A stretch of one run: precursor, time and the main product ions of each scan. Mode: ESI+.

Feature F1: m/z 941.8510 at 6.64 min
peak_mz, rel_int (%)
939.809, 100
149.124, 75
365.264, 63
416.391, 63
571.441, 57
615.440, 52
471.423, 50
615.537, 49
939.775, 46
175.206, 45
443.364, 44
647.524, 44
95.101, 43
231.224, 43
646.521, 43
939.712, 43
227.180, 43
231.164, 43

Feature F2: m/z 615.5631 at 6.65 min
peak_mz, rel_int (%)
613.546, 100
337.162, 45
557.494, 43
301.235, 39
553.636, 39
427.368, 38
235.136, 35
303.244, 34
317.228, 34
506.410, 34
546.475, 34
193.153, 33
184.994, 32
329.271, 32
549.475, 32
375.386, 32
499.373, 32
177.120, 31

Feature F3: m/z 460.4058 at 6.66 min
peak_mz, rel_int (%)
457.392, 100
289.155, 91
255.228, 89
337.221, 89
353.360, 89
217.158, 88
335.324, 88
123.102, 85
232.272, 85
246.120, 85
428.155, 85
157.116, 83
197.140, 83
111.099, 82
457.436, 80
166.125, 78
371.370, 78
441.499, 78

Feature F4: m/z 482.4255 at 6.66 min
peak_mz, rel_int (%)
479.388, 100
480.373, 87
479.422, 82
127.135, 69
413.208, 66
133.129, 64
238.091, 62
435.254, 62
205.170, 60
263.239, 60
367.310, 60
480.708, 60
427.333, 58
111.096, 57
187.187, 57
189.121, 57
251.049, 57
269.255, 57

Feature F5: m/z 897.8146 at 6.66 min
peak_mz, rel_int (%)
555.469, 100
517.407, 91
597.504, 84
138.135, 79
893.736, 76
363.283, 75
476.391, 75
439.321, 73
895.774, 73
193.154, 72
224.147, 72
427.284, 72
208.209, 69
523.061, 69
157.114, 67
393.314, 67
435.291, 67
766.323, 67

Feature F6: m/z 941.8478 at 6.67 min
peak_mz, rel_int (%)
385.271, 100
227.168, 85
349.264, 77
939.768, 77
273.222, 71
199.156, 67
481.864, 67
142.972, 66
489.430, 66
751.557, 66
796.653, 66
211.189, 65
450.351, 64
698.558, 64
638.375, 63
120.109, 62
121.120, 62
156.006, 62

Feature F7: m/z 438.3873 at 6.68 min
peak_mz, rel_int (%)
436.358, 100
157.116, 98
399.424, 93
191.218, 87
269.155, 83
435.341, 80
399.352, 71
247.200, 68
135.146, 66
159.144, 64
251.161, 63
307.315, 63
329.251, 62
221.178, 61
260.274, 61
435.386, 61
121.131, 57
249.186, 57

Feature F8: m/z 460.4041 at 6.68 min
peak_mz, rel_int (%)
457.393, 100
213.158, 62
415.423, 61
153.121, 49
363.307, 49
389.326, 48
314.333, 46
278.000, 45
297.179, 45
85.020, 44
121.132, 44
262.174, 44
338.234, 44
199.166, 43
217.239, 43
163.142, 42
183.154, 42
283.173, 42

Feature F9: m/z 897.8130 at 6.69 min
peak_mz, rel_int (%)
895.755, 100
261.196, 93
611.506, 75
352.273, 70
893.792, 70
895.745, 69
894.758, 68
895.675, 60
121.133, 59
147.084, 58
291.247, 53
183.101, 50
589.457, 50
143.101, 50
194.166, 50
139.135, 49
177.128, 49
543.379, 49

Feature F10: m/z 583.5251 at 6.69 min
peak_mz, rel_int (%)
581.489, 100
543.398, 38
215.224, 38
119.101, 37
416.282, 37
505.447, 36
393.370, 35
199.155, 34
445.315, 33
167.098, 32
285.271, 32
327.181, 32
135.152, 32
471.371, 32
273.193, 31
227.097, 30
293.210, 30
409.140, 30

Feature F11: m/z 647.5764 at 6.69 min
peak_mz, rel_int (%)
645.527, 100
107.105, 55
543.489, 50
163.133, 49
113.076, 46
109.119, 45
205.156, 44
501.424, 38
139.135, 37
644.479, 37
602.533, 37
458.938, 35
315.187, 34
161.119, 34
185.146, 33
287.162, 33
482.401, 33
434.351, 32

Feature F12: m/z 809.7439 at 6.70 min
peak_mz, rel_int (%)
184.109, 100
185.110, 25
806.682, 19
97.123, 17
267.177, 15
209.165, 12
756.189, 12
365.213, 12
807.690, 12
157.130, 12
751.248, 11
457.352, 11
284.189, 11
227.101, 11
807.711, 11
125.025, 10
141.156, 10
489.359, 10

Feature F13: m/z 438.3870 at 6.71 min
peak_mz, rel_int (%)
184.038, 100
144.130, 95
391.295, 93
233.070, 90
123.146, 88
175.196, 88
193.190, 87
95.109, 85
122.100, 85
133.976, 82
253.180, 82
393.217, 80
422.444, 80
207.180, 78
247.282, 78
267.213, 78
328.291, 78
105.090, 77

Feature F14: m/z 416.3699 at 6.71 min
peak_mz, rel_int (%)
413.398, 100
177.028, 66
119.102, 57
229.252, 57
325.350, 56
401.466, 54
218.202, 52
360.805, 52
225.154, 50
414.297, 50
299.214, 49
290.307, 47
213.214, 46
249.156, 46
273.244, 46
316.282, 46
383.415, 45
397.467, 45

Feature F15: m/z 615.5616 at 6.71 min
peak_mz, rel_int (%)
613.512, 100
345.274, 59
311.350, 44
317.231, 43
349.253, 38
319.228, 37
322.937, 36
185.116, 35
283.245, 35
469.397, 35
281.214, 34
583.496, 31
175.186, 30
318.236, 30
187.146, 30
193.010, 30
250.762, 30
411.412, 30

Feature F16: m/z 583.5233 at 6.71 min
peak_mz, rel_int (%)
211.134, 100
581.520, 98
581.457, 89
315.222, 74
199.189, 72
291.212, 51
251.180, 43
247.198, 41
576.196, 41
151.112, 39
237.171, 39
293.231, 39
580.477, 36
580.990, 36
272.262, 36
146.123, 35
413.399, 35
410.441, 34

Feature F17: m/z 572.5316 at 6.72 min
peak_mz, rel_int (%)
186.160, 100
569.453, 94
447.385, 87
261.169, 67
389.334, 67
569.503, 66
505.442, 60
411.434, 58
356.411, 57
203.219, 56
317.241, 56
563.489, 55
570.486, 55
233.156, 54
273.223, 54
337.255, 50
412.447, 49
347.372, 48

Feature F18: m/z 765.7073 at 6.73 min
peak_mz, rel_int (%)
763.714, 100
171.137, 98
584.418, 66
107.843, 64
763.658, 64
763.616, 60
763.770, 59
199.138, 58
761.684, 56
279.213, 55
579.482, 55
188.109, 54
478.368, 53
762.665, 52
706.348, 51
142.969, 50
399.318, 50
721.048, 50

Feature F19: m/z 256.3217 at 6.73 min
peak_mz, rel_int (%)
156.127, 100
173.167, 84
87.928, 82
151.004, 82
145.134, 77
159.183, 76
156.028, 71
178.209, 71
117.981, 60
128.086, 60
159.015, 60
161.172, 58
167.169, 55
128.104, 52
199.144, 52
172.095, 47
56.892, 34

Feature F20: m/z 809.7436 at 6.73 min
peak_mz, rel_int (%)
184.111, 100
807.697, 53
365.214, 31
181.157, 29
111.103, 29
185.113, 25
447.400, 23
331.252, 22
150.135, 21
175.201, 21
501.386, 21
109.088, 20
420.400, 20
485.357, 20
806.676, 20
204.955, 20
579.990, 20
283.181, 20

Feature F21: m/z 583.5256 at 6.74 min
peak_mz, rel_int (%)
581.475, 100
581.510, 69
211.138, 36
580.450, 36
227.787, 31
292.214, 29
155.177, 28
203.188, 28
201.093, 28
397.369, 27
463.403, 27
581.346, 27
127.134, 26
155.142, 26
323.202, 26
489.422, 26
184.926, 26
249.265, 26

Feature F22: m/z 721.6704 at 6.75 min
peak_mz, rel_int (%)
719.563, 100
465.409, 92
184.104, 53
319.230, 43
717.560, 35
141.120, 33
718.510, 33
361.743, 33
530.220, 33
209.159, 32
519.439, 32
135.105, 31
343.291, 31
545.346, 31
422.488, 31
669.631, 31
249.154, 30
217.128, 29

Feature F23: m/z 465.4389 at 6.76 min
peak_mz, rel_int (%)
201.192, 100
149.164, 93
173.158, 92
251.171, 92
403.340, 92
199.173, 90
462.455, 90
462.878, 90
204.191, 88
296.247, 86
313.252, 85
211.187, 83
406.273, 83
403.382, 80
50.905, 78
119.101, 76
203.203, 76
463.377, 76

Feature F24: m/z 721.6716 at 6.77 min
peak_mz, rel_int (%)
719.546, 100
719.595, 66
719.586, 48
121.119, 47
123.143, 39
545.416, 38
465.400, 35
493.415, 33
377.277, 31
718.511, 30
401.288, 30
718.597, 30
107.097, 29
419.299, 29
158.088, 29
240.974, 29
140.096, 28
574.097, 28

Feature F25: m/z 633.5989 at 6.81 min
peak_mz, rel_int (%)
631.520, 100
261.193, 15
631.967, 14
573.448, 14
313.239, 14
145.135, 13
334.232, 13
337.290, 12
630.512, 12
299.249, 12
335.237, 12
583.958, 12
209.150, 12
391.378, 12
402.431, 12
521.621, 12
353.321, 11
608.453, 11

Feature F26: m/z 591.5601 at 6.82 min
peak_mz, rel_int (%)
589.544, 100
411.442, 50
412.445, 16
317.236, 7
413.446, 3
107.106, 3
177.200, 2
131.109, 2
412.506, 2

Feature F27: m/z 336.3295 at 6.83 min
peak_mz, rel_int (%)
224.172, 100
150.121, 60
195.127, 51
225.176, 28
194.121, 27
109.121, 23
225.205, 15
110.115, 14
95.107, 14
195.087, 13
164.164, 13
152.136, 13
267.291, 11
163.137, 11
109.087, 11
209.254, 11
111.123, 10
119.121, 10

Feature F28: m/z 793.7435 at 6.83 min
peak_mz, rel_int (%)
791.683, 100
791.639, 80
515.387, 69
406.369, 66
184.108, 62
465.421, 52
179.193, 46
339.328, 46
156.098, 45
197.170, 45
381.277, 45
597.949, 45
742.248, 45
95.104, 43
97.090, 43
157.086, 43
263.239, 43
311.999, 41

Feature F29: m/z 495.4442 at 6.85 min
peak_mz, rel_int (%)
413.401, 100
493.438, 61
493.394, 47
96.099, 46
93.072, 41
379.234, 41
272.229, 40
126.993, 39
149.129, 39
245.195, 38
53.992, 37
161.136, 37
326.204, 37
173.018, 36
381.237, 35
110.955, 34
289.196, 34
211.131, 33

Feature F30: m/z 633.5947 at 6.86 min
peak_mz, rel_int (%)
631.548, 100
630.543, 62
333.223, 46
335.247, 46
234.143, 40
61.955, 38
317.238, 38
493.424, 35
359.275, 34
436.028, 34
443.425, 34
332.219, 34
528.636, 34
189.118, 33
202.187, 33
472.392, 32
617.520, 32
144.125, 31

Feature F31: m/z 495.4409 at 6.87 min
peak_mz, rel_int (%)
493.416, 100
225.139, 62
227.164, 61
413.374, 54
105.090, 36
247.169, 36
109.084, 35
130.102, 35
209.133, 35
269.257, 35
332.223, 34
449.411, 34
95.064, 33
173.160, 33
183.090, 33
296.360, 33
299.302, 32
58.072, 31

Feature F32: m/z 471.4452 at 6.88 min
peak_mz, rel_int (%)
203.209, 100
175.168, 71
165.113, 70
241.805, 70
191.214, 69
128.979, 62
105.098, 59
119.084, 59
302.260, 59
396.306, 59
217.222, 58
148.141, 57
191.169, 57
178.088, 56
433.228, 56
121.119, 53
205.155, 53
469.385, 53

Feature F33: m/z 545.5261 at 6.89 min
peak_mz, rel_int (%)
543.451, 100
219.141, 77
290.693, 70
269.226, 68
149.130, 67
276.813, 67
504.303, 65
163.149, 62
291.239, 62
378.741, 62
119.099, 61
162.127, 61
215.171, 61
48.974, 60
161.123, 60
433.273, 60
265.196, 59
338.314, 59

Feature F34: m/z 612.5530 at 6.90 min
peak_mz, rel_int (%)
609.496, 100
317.224, 92
610.504, 78
336.278, 69
121.121, 58
203.083, 55
441.420, 42
151.136, 41
97.078, 40
209.157, 40
216.213, 40
346.324, 39
437.432, 39
343.285, 38
232.197, 38
449.368, 38
470.292, 38
137.074, 37

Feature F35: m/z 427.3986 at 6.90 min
peak_mz, rel_int (%)
425.360, 100
70.085, 2

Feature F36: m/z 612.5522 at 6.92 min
peak_mz, rel_int (%)
612.559, 100
609.536, 8
317.245, 7
610.560, 5
610.479, 4
459.419, 3
203.103, 3
267.213, 3
543.461, 3
345.276, 3
113.149, 3
588.207, 3
223.184, 3
265.164, 3
281.316, 3
472.378, 3
295.321, 3
383.324, 3

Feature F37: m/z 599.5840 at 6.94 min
peak_mz, rel_int (%)
599.584, 100
563.505, 22
464.432, 10
597.509, 10
564.515, 9
215.209, 9
597.582, 9
261.174, 8
313.287, 8
391.331, 8
229.151, 8
480.472, 8
207.172, 8
335.376, 8
181.127, 8
483.410, 8
71.951, 8
146.137, 8

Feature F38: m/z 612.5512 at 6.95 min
peak_mz, rel_int (%)
612.551, 100
317.243, 23
610.535, 9
229.202, 7
609.545, 6
301.250, 6
339.340, 6
318.248, 6
315.226, 5
595.583, 5
319.298, 5
369.381, 4
376.390, 4
331.295, 4
474.575, 4
610.969, 4
255.230, 4
582.989, 4

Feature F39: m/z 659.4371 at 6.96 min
peak_mz, rel_int (%)
421.330, 100
391.236, 98
391.032, 90
657.554, 89
243.251, 81
144.173, 75
656.564, 75
379.262, 73
655.550, 73
363.289, 72
373.110, 70
424.294, 70
369.283, 69
473.412, 69
106.114, 68
139.141, 67
277.225, 67
159.151, 65

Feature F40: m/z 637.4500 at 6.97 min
peak_mz, rel_int (%)
581.344, 100
337.082, 97
393.154, 53
525.270, 48
582.346, 39
147.141, 24
526.271, 23
239.089, 15
635.531, 12
469.201, 12
583.353, 10
163.043, 9
394.157, 9
449.226, 9
470.184, 9
148.145, 8
175.046, 8
227.090, 8

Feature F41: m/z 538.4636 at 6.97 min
peak_mz, rel_int (%)
536.445, 100
309.326, 64
294.269, 60
467.390, 60
493.423, 58
522.435, 53
535.452, 52
253.280, 48
179.150, 47
186.020, 47
536.485, 47
315.279, 46
245.188, 45
178.071, 43
298.744, 43
252.202, 42
185.164, 42
261.159, 42

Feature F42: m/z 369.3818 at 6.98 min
peak_mz, rel_int (%)
149.161, 100
156.136, 96
350.248, 96
221.073, 83
330.151, 83
159.142, 79
233.203, 77
155.111, 75
235.270, 73
367.291, 73
201.052, 71
249.290, 71
175.173, 67
269.277, 67
331.268, 65
184.147, 54
324.312, 54
351.414, 52

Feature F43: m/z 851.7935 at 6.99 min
peak_mz, rel_int (%)
848.621, 100
848.697, 96
849.734, 93
849.674, 81
293.258, 73
283.075, 60
847.645, 60
831.660, 59
548.436, 57
263.190, 57
769.552, 55
150.093, 53
184.106, 53
265.181, 53
363.247, 53
209.125, 52
169.138, 51
185.122, 50

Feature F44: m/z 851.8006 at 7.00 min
peak_mz, rel_int (%)
293.263, 100
477.372, 87
849.716, 80
107.099, 74
247.215, 74
147.143, 72
282.123, 71
339.322, 71
849.822, 71
159.110, 70
323.246, 69
697.032, 69
367.310, 67
849.986, 67
395.271, 66
510.446, 66
715.593, 66
109.086, 65

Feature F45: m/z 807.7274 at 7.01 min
peak_mz, rel_int (%)
184.109, 100
805.667, 41
803.640, 36
804.646, 34
804.743, 33
335.327, 31
252.135, 30
495.442, 26
804.697, 26
489.338, 26
123.143, 24
249.148, 23
159.139, 23
211.170, 22
290.271, 22
293.271, 22
331.192, 22
469.424, 22

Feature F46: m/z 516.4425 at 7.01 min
peak_mz, rel_int (%)
514.453, 100
513.452, 72
335.276, 65
322.310, 61
320.285, 50
473.418, 50
216.983, 50
371.361, 45
313.369, 44
458.663, 44
407.667, 43
90.926, 42
321.299, 42
337.287, 42
514.747, 42
413.440, 40
195.095, 39
237.167, 39

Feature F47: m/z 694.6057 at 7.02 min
peak_mz, rel_int (%)
692.595, 100
691.607, 91
691.659, 87
691.588, 82
692.517, 69
641.574, 54
91.072, 51
506.451, 51
171.128, 49
401.302, 47
560.481, 47
521.501, 46
409.415, 42
395.303, 41
383.324, 41
401.411, 40
507.455, 39
231.269, 39

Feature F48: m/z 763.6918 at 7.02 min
peak_mz, rel_int (%)
761.653, 100
305.226, 81
759.645, 80
365.194, 72
662.596, 62
371.265, 54
285.083, 53
495.751, 51
332.275, 50
250.159, 49
267.214, 48
560.933, 48
760.622, 48
99.075, 47
760.584, 46
134.083, 45
277.249, 45
543.503, 45

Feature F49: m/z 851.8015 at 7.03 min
peak_mz, rel_int (%)
849.703, 100
848.662, 46
451.374, 35
184.107, 32
609.498, 29
381.252, 28
424.379, 27
530.391, 25
277.191, 24
471.376, 23
571.437, 23
307.325, 22
397.293, 22
497.437, 22
538.469, 22
249.126, 22
269.219, 22
431.285, 22

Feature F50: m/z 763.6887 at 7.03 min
peak_mz, rel_int (%)
761.628, 100
157.129, 72
717.646, 64
365.200, 62
759.594, 62
760.607, 61
333.264, 54
405.300, 53
659.584, 52
191.173, 48
215.250, 46
118.120, 45
161.166, 45
243.188, 45
233.114, 44
269.227, 44
218.971, 43
337.172, 43

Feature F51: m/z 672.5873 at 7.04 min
peak_mz, rel_int (%)
669.544, 100
670.550, 88
357.256, 64
641.540, 55
641.495, 47
670.594, 45
245.180, 45
377.290, 45
297.235, 43
365.196, 42
669.866, 41
586.912, 40
99.063, 40
125.120, 40
350.765, 39
507.874, 39
266.013, 38
331.350, 38

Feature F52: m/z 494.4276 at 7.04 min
peak_mz, rel_int (%)
491.428, 100
177.922, 55
174.002, 51
243.275, 49
221.266, 48
239.140, 47
339.362, 47
109.120, 46
413.391, 46
420.782, 46
491.878, 46
169.111, 44
162.082, 43
326.352, 43
337.294, 42
492.431, 42
243.253, 42
363.936, 42

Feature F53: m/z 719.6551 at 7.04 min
peak_mz, rel_int (%)
717.600, 100
349.263, 72
419.308, 71
463.349, 69
717.093, 63
699.556, 62
267.207, 60
651.029, 52
547.453, 49
505.426, 47
716.593, 47
715.595, 45
448.340, 44
125.084, 42
335.246, 42
686.578, 42
163.101, 41
517.392, 41

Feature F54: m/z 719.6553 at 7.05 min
peak_mz, rel_int (%)
419.294, 100
463.313, 99
717.570, 92
417.279, 90
717.637, 90
716.572, 69
159.137, 68
545.414, 66
715.570, 58
227.169, 57
533.408, 55
651.838, 54
590.916, 53
168.118, 51
447.282, 51
57.908, 50
403.280, 50
686.511, 50

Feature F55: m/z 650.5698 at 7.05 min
peak_mz, rel_int (%)
647.524, 100
648.543, 84
283.304, 49
649.059, 37
210.132, 32
417.370, 31
337.154, 30
271.201, 30
645.487, 30
90.958, 29
149.118, 28
249.151, 28
632.493, 28
223.141, 26
463.368, 26
648.369, 26
338.167, 26
151.172, 25

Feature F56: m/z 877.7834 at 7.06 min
peak_mz, rel_int (%)
875.698, 100
665.531, 44
113.140, 38
574.394, 38
874.750, 37
578.419, 34
319.220, 33
435.282, 33
575.357, 33
873.707, 33
233.103, 33
176.111, 32
429.372, 32
538.403, 32
863.329, 32
95.099, 31
163.098, 31
368.249, 31

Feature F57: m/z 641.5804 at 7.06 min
peak_mz, rel_int (%)
639.499, 100
455.448, 92
345.249, 91
453.401, 77
353.308, 74
209.153, 72
403.298, 71
436.383, 69
351.285, 66
575.811, 63
482.384, 62
626.516, 56
638.529, 55
163.146, 54
193.157, 54
227.176, 54
158.141, 53
225.209, 53

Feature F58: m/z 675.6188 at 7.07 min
peak_mz, rel_int (%)
419.283, 100
642.021, 72
673.540, 55
119.101, 51
377.279, 45
616.493, 45
641.517, 44
203.136, 43
333.233, 43
249.170, 43
519.408, 43
317.237, 42
131.108, 41
672.561, 39
325.344, 39
187.118, 38
228.158, 38
109.080, 37

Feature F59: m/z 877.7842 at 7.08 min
peak_mz, rel_int (%)
875.698, 100
579.420, 56
555.403, 55
557.470, 53
433.334, 49
422.356, 47
509.400, 47
873.625, 46
167.054, 45
226.968, 44
193.095, 42
367.259, 42
161.153, 41
184.099, 41
319.197, 41
874.675, 41
217.150, 40
377.288, 39

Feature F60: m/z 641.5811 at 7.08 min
peak_mz, rel_int (%)
639.533, 100
639.500, 95
606.977, 86
365.322, 68
227.155, 67
347.269, 67
606.481, 54
513.432, 52
345.249, 51
623.511, 44
437.416, 44
508.408, 44
437.467, 40
591.739, 40
389.306, 40
114.891, 39
637.545, 39
185.156, 38

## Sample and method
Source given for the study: LapTop
Mass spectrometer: maXis
Study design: 47 runs from 96-well plate positions, measured on a maXis instrument.
Dataset: LapTop v2
MassIVE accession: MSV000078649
